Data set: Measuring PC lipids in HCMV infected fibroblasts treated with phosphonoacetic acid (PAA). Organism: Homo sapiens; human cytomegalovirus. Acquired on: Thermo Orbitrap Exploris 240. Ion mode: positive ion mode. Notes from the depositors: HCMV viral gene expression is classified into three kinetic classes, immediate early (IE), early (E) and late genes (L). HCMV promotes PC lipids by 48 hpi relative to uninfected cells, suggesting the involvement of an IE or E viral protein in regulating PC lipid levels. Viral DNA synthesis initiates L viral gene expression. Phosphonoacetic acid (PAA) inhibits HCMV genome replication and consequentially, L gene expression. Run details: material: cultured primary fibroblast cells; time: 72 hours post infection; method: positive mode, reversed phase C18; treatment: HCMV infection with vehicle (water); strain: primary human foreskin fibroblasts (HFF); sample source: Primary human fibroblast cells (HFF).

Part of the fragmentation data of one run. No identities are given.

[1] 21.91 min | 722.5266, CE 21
>70%: m/z 722.5269
30-70%: m/z 607.3903
10-30%: m/z 663.4531,551.3274
<10%: m/z 495.2641,246.7233,117.1010,564.2502,160.1981

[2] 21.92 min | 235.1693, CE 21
>70%: m/z 235.1691
<10%: m/z 118.1228,57.0698,94.0213,199.1442,190.0171

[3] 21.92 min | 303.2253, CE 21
>70%: m/z 102.1277
10-30%: m/z 105.9012,227.7445,96.0687,72.0420,60.0331

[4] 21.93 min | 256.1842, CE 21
>70%: m/z 256.1841
<10%: m/z 194.0093,125.1073

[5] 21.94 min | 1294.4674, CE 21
>70%: m/z 576.8773,1188.6909,266.7085,684.7992,553.6448,163.9156,378.3055

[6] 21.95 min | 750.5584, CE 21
>70%: m/z 88.1121
30-70%: m/z 750.5581

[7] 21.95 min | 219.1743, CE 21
>70%: m/z 219.1743
<10%: m/z 82.9450,111.0908,52.0467

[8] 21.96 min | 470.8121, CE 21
>70%: m/z 363.7916,186.1437,78.0239,343.1220,312.1608

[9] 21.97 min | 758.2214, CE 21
>70%: m/z 758.2216
30-70%: m/z 299.0614
10-30%: m/z 281.0515,359.0281,415.0365,503.1059,355.0700
<10%: m/z 429.0886,341.0177,149.0451,221.0842,239.0953,184.0729,239.8369,225.0428,261.0320,431.1548,167.8976,199.1510

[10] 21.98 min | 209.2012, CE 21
>70%: m/z 209.2011
<10%: m/z 149.0233

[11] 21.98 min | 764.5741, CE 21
>70%: m/z 102.1277
10-30%: m/z 764.5740

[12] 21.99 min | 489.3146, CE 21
>70%: m/z 489.3138
30-70%: m/z 133.0858,480.8009
10-30%: m/z 177.1123,433.2488,481.3038
<10%: m/z 158.9643,377.1874,199.1248,221.1379,111.0861,303.7205,102.0677,105.0740,131.8528,234.0483

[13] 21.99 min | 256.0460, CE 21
>70%: m/z 256.0459
30-70%: m/z 194.0092
<10%: m/z 125.1072

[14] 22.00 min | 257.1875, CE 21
>70%: m/z 257.1875
<10%: m/z 195.0124,196.0055

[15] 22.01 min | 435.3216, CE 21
>70%: m/z 435.3266
30-70%: m/z 266.2197,317.0751,419.7321,157.9116,254.8939,257.9977,115.8949

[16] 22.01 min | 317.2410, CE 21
>70%: m/z 102.1278,202.0896
30-70%: m/z 55.9335,164.9400

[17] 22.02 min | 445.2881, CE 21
>70%: m/z 445.2868,436.7747
30-70%: m/z 133.0859,177.1122,359.0289
10-30%: m/z 429.0889,437.2777,341.0179,199.1251,117.1218,400.2335,123.0085

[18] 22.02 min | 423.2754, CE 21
>70%: m/z 414.7614
30-70%: m/z 89.0598,415.2637,363.7921
10-30%: m/z 423.2749,177.1123,355.1451,151.9021,132.0279

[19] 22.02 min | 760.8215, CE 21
>70%: m/z 299.0623,184.0735
30-70%: m/z 226.9520,216.9229,359.0283,417.0333,556.8605,300.0632,301.0598,282.0510,416.0374,357.0682,505.1023,336.1423
10-30%: m/z 167.0558,452.1489,429.0901,355.0705,281.0515,291.1738,177.8032

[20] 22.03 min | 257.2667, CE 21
>70%: m/z 257.2669
<10%: m/z 195.0127,143.1500

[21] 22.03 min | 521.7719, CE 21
>70%: m/z 330.8445
30-70%: m/z 521.7717
10-30%: m/z 277.7697,107.0881

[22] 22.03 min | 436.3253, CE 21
>70%: m/z 89.0597,177.1122,59.9876,194.0749,431.5214,216.8434,306.8467
30-70%: m/z 333.2856,365.4529,355.0959,395.2802

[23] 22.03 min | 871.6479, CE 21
>70%: m/z 209.2011
10-30%: m/z 201.0984,611.6848,133.0864,651.0787,543.6562,320.2338,871.6453,132.0189,487.4140,123.0297

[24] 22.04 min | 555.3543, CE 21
>70%: m/z 555.3537
30-70%: m/z 133.0860
10-30%: m/z 546.8409,547.3412
<10%: m/z 177.1124,155.0993,221.1393,199.1251,181.0778,269.8605,194.2173,139.9205,225.9151,135.0514

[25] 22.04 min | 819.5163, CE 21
>70%: m/z 501.1310,665.1002,631.8884,750.7280,658.8272,345.2659,111.9820

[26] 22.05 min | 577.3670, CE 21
>70%: m/z 577.3662
30-70%: m/z 133.0857
10-30%: m/z 177.1124,568.8521
<10%: m/z 221.1383,199.1252,192.9667,265.1643,320.2763

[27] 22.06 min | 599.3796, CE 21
>70%: m/z 599.3796
30-70%: m/z 133.0858
10-30%: m/z 177.1122
<10%: m/z 199.1251,591.3682,590.8680,221.1385,437.3419,155.0986,461.4038,492.5692,222.0452,438.3426,185.9511

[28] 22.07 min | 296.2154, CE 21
>70%: m/z 208.1889
30-70%: m/z 125.1074
10-30%: m/z 207.1856,202.0897,90.9767,126.1108,93.8795,207.9860
<10%: m/z 51.0628,108.9671,163.0788

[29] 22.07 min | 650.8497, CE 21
>70%: m/z 89.0597
30-70%: m/z 642.8874,102.1184,158.9639,133.0861,571.4072

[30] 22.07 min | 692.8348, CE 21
>70%: m/z 216.9236,226.9525,262.1877,286.8917
30-70%: m/z 521.2584,185.2102
